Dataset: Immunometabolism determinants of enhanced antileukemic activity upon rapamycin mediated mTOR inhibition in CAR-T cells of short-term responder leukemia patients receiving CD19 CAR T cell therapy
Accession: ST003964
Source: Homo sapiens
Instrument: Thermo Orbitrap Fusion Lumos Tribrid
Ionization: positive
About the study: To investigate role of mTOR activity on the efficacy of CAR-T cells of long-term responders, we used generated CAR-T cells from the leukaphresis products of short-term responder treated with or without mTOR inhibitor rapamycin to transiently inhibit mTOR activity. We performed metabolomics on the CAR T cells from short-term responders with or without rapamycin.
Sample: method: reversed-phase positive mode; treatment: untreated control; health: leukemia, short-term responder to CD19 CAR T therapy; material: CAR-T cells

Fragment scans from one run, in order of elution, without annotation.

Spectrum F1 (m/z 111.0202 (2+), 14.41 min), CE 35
Low: 88.004, 67.054 | Mid: 95.049, 88.503, 91.054, 113.963, 42.034, 83.085, 55.018, 79.054, 116.962, 69.070, 83.049, 81.070, 57.033, 69.033, 115.964, 77.039 | High: 55.054, 93.070 | Top: 43.018

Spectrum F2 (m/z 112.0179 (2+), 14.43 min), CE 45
Mid: 44.021, 159.330, 76.995, 149.013, 56.310, 75.935, 178.288, 78.355, 50.815, 43.660, 66.631, 45.580, 63.465 | High: 88.503, 42.034 | Top: 116.962, 43.018

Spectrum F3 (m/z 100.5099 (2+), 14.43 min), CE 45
Mid: 42.034, 59.060, 58.029 | Top: 43.018, 60.044

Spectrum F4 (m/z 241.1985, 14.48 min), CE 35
Low: 95.085, 123.080 | Mid: 116.052, 43.018 | High: 115.057 | Top: 75.026, 93.036

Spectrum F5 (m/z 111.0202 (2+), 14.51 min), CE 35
Low: 77.038, 115.964, 69.033, 87.004 | Mid: 95.049, 88.503, 91.054, 42.034, 83.085, 113.963, 81.070, 55.018, 79.054, 116.962, 83.049, 69.070 | High: 55.054, 93.070 | Top: 43.018

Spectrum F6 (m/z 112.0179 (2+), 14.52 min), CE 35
Mid: 149.605, 117.959, 149.578, 79.498, 149.644, 50.725, 44.021, 94.073, 149.584, 84.080, 52.841, 142.227, 163.809, 48.698, 181.715, 97.056, 55.054, 43.080, 204.395 | High: 149.624, 42.034, 178.290, 43.018, 70.065, 149.599 | Top: 88.503, 149.611, 116.962

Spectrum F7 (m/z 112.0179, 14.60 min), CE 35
High: 44.021, 63.896, 41.038 | Top: 43.018, 42.034

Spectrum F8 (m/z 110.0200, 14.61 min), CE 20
Low: 67.054 | Mid: 96.009 | High: 77.999 | Top: 87.004, 42.034

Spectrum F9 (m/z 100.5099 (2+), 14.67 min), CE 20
Mid: 43.018, 59.060 | Top: 60.044

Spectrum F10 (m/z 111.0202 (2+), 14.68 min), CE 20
Low: 97.508, 81.070, 115.964, 121.700 | Mid: 113.963, 87.004, 88.004, 83.085, 69.070, 83.049, 91.054, 87.506, 79.498, 116.962, 149.618, 149.611, 97.009, 149.624, 100.011, 55.018, 67.054, 149.605, 114.963 | High: 88.503, 55.054, 42.034 | Top: 43.018, 93.070

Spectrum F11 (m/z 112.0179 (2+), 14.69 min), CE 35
Mid: 44.021, 79.498, 94.073, 134.972, 100.011, 126.245, 71.049, 96.880, 53.267, 131.019, 84.868, 55.054, 94.757, 55.347, 116.470, 150.117, 42.798, 47.805, 125.777, 44.322 | High: 43.018, 42.034, 89.002 | Top: 88.503, 116.962

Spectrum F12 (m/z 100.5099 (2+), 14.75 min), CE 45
Mid: 42.034, 59.060, 58.029 | Top: 43.018, 60.044

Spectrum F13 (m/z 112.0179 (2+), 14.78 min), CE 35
Mid: 149.588, 92.095, 141.117, 84.081, 121.604, 113.621, 100.011, 149.645, 99.505, 104.973, 183.368, 46.896, 217.923, 88.150, 44.332, 44.493, 52.634, 48.661 | High: 149.596, 42.034, 149.636, 149.570 | Top: 88.503, 149.617, 149.606, 43.018, 116.962, 149.627

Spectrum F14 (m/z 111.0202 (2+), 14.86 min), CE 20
Low: 114.967, 95.049, 79.498, 125.352, 64.556, 50.635 | Mid: 83.085, 87.004, 83.049, 113.963, 91.054, 116.962, 88.004, 69.070, 81.070, 149.611, 100.011, 149.623, 55.018, 149.605, 99.512, 79.054, 67.054 | High: 55.054, 88.503, 42.034 | Top: 43.018, 93.070

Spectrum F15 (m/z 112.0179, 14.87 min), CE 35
High: 56.057, 104.125, 44.021, 95.067, 85.905, 76.069, 85.908, 86.933, 69.077 | Top: 43.018, 42.034

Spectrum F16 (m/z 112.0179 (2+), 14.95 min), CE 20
Mid: 149.595, 79.498, 43.018, 149.602, 71.049, 149.629, 100.011, 149.622, 89.002, 134.972, 94.073, 97.508, 91.006, 94.424, 84.081, 154.908, 65.522, 128.462, 48.510, 172.182, 189.453, 47.637 | High: 116.962, 149.609, 149.615, 42.034, 178.287 | Top: 88.503

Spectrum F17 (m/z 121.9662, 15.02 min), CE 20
Top: 122.096

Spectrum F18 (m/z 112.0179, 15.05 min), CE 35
High: 42.034, 44.021, 56.057 | Top: 43.018

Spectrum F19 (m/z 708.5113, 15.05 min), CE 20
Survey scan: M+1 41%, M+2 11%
Mid: 664.456, 708.511, 551.329 | High: 607.391 | Top: 663.453

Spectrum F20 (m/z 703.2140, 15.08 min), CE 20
Low: 299.061, 298.083, 359.028, 431.086 | Mid: 429.088, 446.120, 223.064, 445.119, 297.082, 373.099 | High: 371.101, 372.101, 356.070, 430.089, 355.069 | Top: 184.073

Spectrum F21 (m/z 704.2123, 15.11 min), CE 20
Low: 297.083, 445.121 | Mid: 373.100, 371.101, 431.087, 357.068, 355.070, 372.102, 447.119, 429.089, 356.071, 223.064, 430.090, 663.454 | Top: 184.073

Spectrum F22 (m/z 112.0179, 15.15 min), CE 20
High: 70.065, 55.064, 74.027 | Top: 42.034, 43.018

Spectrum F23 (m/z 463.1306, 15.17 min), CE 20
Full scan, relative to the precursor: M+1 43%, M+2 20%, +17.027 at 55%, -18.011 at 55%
Low: 300.062 | Mid: 149.045, 167.055, 224.064, 371.100 | High: 299.062, 297.082, 355.069, 281.051 | Top: 223.064

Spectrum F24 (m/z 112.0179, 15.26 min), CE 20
High: 43.054 | Top: 43.018, 42.034, 100.011, 94.073, 44.021, 71.049

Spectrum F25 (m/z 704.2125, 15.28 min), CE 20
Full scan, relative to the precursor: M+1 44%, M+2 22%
Low: 361.026, 359.029 | Mid: 447.119, 356.071, 430.090, 445.121, 297.083, 663.454, 607.393, 446.121, 299.081, 225.061, 299.062, 298.083, 133.086 | High: 371.101, 431.088, 355.070, 357.069, 372.102, 429.089, 223.064 | Top: 184.073, 373.100

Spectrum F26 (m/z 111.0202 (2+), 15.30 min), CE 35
Low: 113.963, 116.962, 149.606 | Mid: 91.054, 95.049, 70.065, 81.070, 42.034, 83.085, 88.503, 55.018, 79.054, 83.049, 77.038 | High: 55.054, 93.070 | Top: 43.018

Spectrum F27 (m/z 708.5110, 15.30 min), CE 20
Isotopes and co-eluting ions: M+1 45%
Mid: 663.454, 665.458, 607.390, 552.332 | High: 608.394 | Top: 664.457

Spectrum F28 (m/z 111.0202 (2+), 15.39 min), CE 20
Low: 95.049, 69.033, 50.730, 186.238, 42.891 | Mid: 83.049, 42.034, 113.963, 88.004, 91.054, 81.070, 87.004, 87.506, 79.498, 67.054, 116.962, 69.070, 79.054, 77.998, 149.607, 100.011, 97.009, 115.964 | High: 55.054, 88.503, 83.085 | Top: 43.018, 93.070

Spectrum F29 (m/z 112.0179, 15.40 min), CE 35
High: 42.034, 41.039, 44.021 | Top: 43.018

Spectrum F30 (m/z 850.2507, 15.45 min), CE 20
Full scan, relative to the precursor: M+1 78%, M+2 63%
Mid: 448.118, 300.062, 298.083, 301.059, 359.028, 361.026, 281.050, 506.105, 360.029, 184.073 | High: 431.087, 430.089, 446.120, 447.118, 374.099, 429.088, 358.068, 299.062, 432.086, 223.063, 445.119, 297.082 | Top: 355.069, 357.067, 356.070, 372.101, 371.101, 373.099
